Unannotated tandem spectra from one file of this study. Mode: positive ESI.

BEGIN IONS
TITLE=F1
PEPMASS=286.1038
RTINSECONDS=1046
44.0503 12
79.0520 5
95.0587 8
96.9383 12
99.0896 6
101.9411 14
106.0624 4
120.8812 16
123.0787 18
132.0000 21
136.0744 41
141.0927 9
144.0728 4
145.0598 9
149.1301 12
152.0794 21
152.9972 13
155.0074 4
157.0045 12
164.8735 15
168.0160 6
170.0209 100
173.0970 4
181.0980 10
191.1070 10
205.0708 60
206.0724 4
212.0685 11
222.0503 7
226.9648 16
239.9965 10
241.0155 8
253.1253 9
268.0588 4
268.7720 9
286.0997 8
END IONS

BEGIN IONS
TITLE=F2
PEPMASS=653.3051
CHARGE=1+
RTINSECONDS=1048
151.0469 25
166.0558 63
203.0991 36
223.1552 48
234.1198 56
251.1492 57
252.1532 44
275.1431 26
286.1396 56
304.1012 41
324.1447 45
355.1617 26
392.2113 18
398.9300 19
403.1566 67
404.1517 23
431.1576 53
437.2273 69
453.1811 64
460.0014 20
505.0719 27
505.8915 36
539.2885 18
552.5245 25
566.2550 40
568.1909 39
590.2739 27
607.2903 27
608.3062 22
621.7288 27
625.2999 49
626.2969 27
630.6220 55
635.2885 60
644.8016 48
653.2977 100
END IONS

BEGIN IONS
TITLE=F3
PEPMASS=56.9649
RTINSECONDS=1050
42.0341 19
42.0553 1
56.9648 100
END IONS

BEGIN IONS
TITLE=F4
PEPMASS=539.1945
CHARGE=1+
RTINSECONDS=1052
84.0434 5
98.0578 3
121.0485 3
237.0659 4
252.0572 4
255.0957 1
289.0255 3
305.1530 2
323.1509 4
324.1798 5
328.1447 6
363.1239 3
363.1609 100
364.1660 14
382.9169 7
461.1761 2
474.8532 2
477.2272 4
479.2371 4
486.2178 3
498.9564 3
504.2493 3
505.1682 1
539.1932 53
END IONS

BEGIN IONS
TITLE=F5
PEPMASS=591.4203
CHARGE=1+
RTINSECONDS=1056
98.0985 3
100.0752 5
114.0899 4
116.0722 14
116.1075 2
158.1150 16
158.1406 1
159.0732 4
197.0956 1
300.1404 5
303.0849 2
359.0327 9
361.2431 3
374.1122 2
385.1155 11
387.1072 6
387.1870 4
412.0760 6
454.1358 3
477.3842 1
496.6003 1
498.8183 3
515.6907 4
531.1756 3
532.1605 3
558.3384 1
560.2269 1
563.5897 2
573.3945 5
579.3206 3
591.4166 100
END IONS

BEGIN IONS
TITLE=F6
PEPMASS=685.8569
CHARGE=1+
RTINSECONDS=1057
60.0552 3
70.0659 1
130.0484 4
144.0728 4
149.0647 2
197.0433 3
197.1342 1
216.1046 1
227.8659 3
229.0907 2
251.1063 1
296.1272 4
341.1092 2
389.2493 4
391.9556 1
409.2065 1
422.2102 8
435.1945 1
588.6923 1
594.3139 2
596.3228 1
598.3212 4
621.3411 4
625.2957 1
626.0887 3
654.7994 2
668.1931 3
676.8314 4
677.8544 5
685.8542 100
END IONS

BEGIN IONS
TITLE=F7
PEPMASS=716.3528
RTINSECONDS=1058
204.9949 1
252.9094 1
306.0474 1
369.1505 2
395.2202 3
442.1952 3
457.2276 3
497.2194 1
500.2356 4
522.2609 3
600.3109 3
637.0355 2
676.2970 2
680.3138 5
680.5854 4
690.3590 16
691.3539 1
697.3555 2
697.9894 1
698.2563 1
698.3375 100
698.9636 1
699.3373 20
700.2104 1
704.2715 2
706.3120 6
707.3181 3
708.2136 1
710.9693 2
712.2794 2
712.3427 3
716.3618 3
END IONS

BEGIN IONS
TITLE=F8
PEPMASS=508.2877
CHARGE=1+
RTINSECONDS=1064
60.0448 13
70.0632 14
74.0965 26
101.1054 14
111.9956 17
118.0867 25
121.0520 41
167.0847 13
175.0755 31
175.1167 15
196.0711 21
197.0984 26
220.9743 11
224.1080 15
225.0979 72
242.1421 16
247.1402 21
322.0543 11
326.1203 13
327.7065 20
336.1622 28
375.1756 13
377.1883 31
391.1994 11
395.1986 100
415.8876 11
417.0896 16
420.0726 16
423.2021 14
425.4128 14
442.0636 13
462.2731 15
463.2700 28
480.2956 20
496.2424 16
508.2936 26
END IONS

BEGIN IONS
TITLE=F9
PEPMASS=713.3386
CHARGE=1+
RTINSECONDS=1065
143.0715 2
241.0911 3
260.1582 2
262.2715 1
315.0795 2
334.0797 3
360.1877 3
361.1324 4
368.4303 2
418.2048 6
489.2093 2
507.0750 4
518.0959 7
544.3007 1
544.8255 7
555.2612 15
580.3489 4
580.9928 3
581.0594 7
623.2997 3
631.9919 10
641.6531 4
648.9071 13
677.3553 7
683.3011 1
683.3409 2
693.3223 8
695.3004 4
696.3214 5
713.3334 100
END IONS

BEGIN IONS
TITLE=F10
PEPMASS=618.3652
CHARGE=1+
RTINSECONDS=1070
84.0809 53
86.0976 18
174.0556 15
179.1523 10
195.0861 23
207.0453 4
214.1622 39
245.1305 41
259.0625 11
267.1023 16
308.1611 11
355.0174 8
355.2091 17
358.1581 2
373.2196 14
377.1791 31
391.1912 13
436.1721 11
437.9776 6
445.1827 12
453.9294 8
491.1281 10
498.7365 28
504.7627 13
527.2025 5
531.1740 28
531.2416 2
550.2409 32
550.2866 26
554.7266 14
568.9381 8
583.2498 5
583.3378 9
618.3583 100
END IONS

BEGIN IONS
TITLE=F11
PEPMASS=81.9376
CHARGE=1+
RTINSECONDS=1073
40.9868 97
41.0397 40
54.0323 34
55.0297 16
55.0420 100
65.0394 57
67.0424 100
80.0491 52
80.0595 21
END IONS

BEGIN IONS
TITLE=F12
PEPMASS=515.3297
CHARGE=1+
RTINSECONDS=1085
70.0649 17
72.0811 8
84.0795 9
86.0970 8
110.0588 8
112.0865 5
120.0798 11
130.0651 6
131.1161 5
158.0900 9
174.1326 7
175.1166 8
184.0360 7
192.0524 8
199.0695 6
200.1359 5
255.1024 6
272.1367 10
276.1666 7
304.0147 9
308.7000 8
343.1729 6
347.0590 9
352.9776 8
387.1805 10
425.2138 8
438.7086 10
439.7089 7
475.8845 7
497.2209 6
498.3039 9
503.2611 7
503.5867 13
508.2476 10
508.5884 9
515.3290 100
END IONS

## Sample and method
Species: Homo sapiens
Acquired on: 6545 Q-TOF LC/MS
Data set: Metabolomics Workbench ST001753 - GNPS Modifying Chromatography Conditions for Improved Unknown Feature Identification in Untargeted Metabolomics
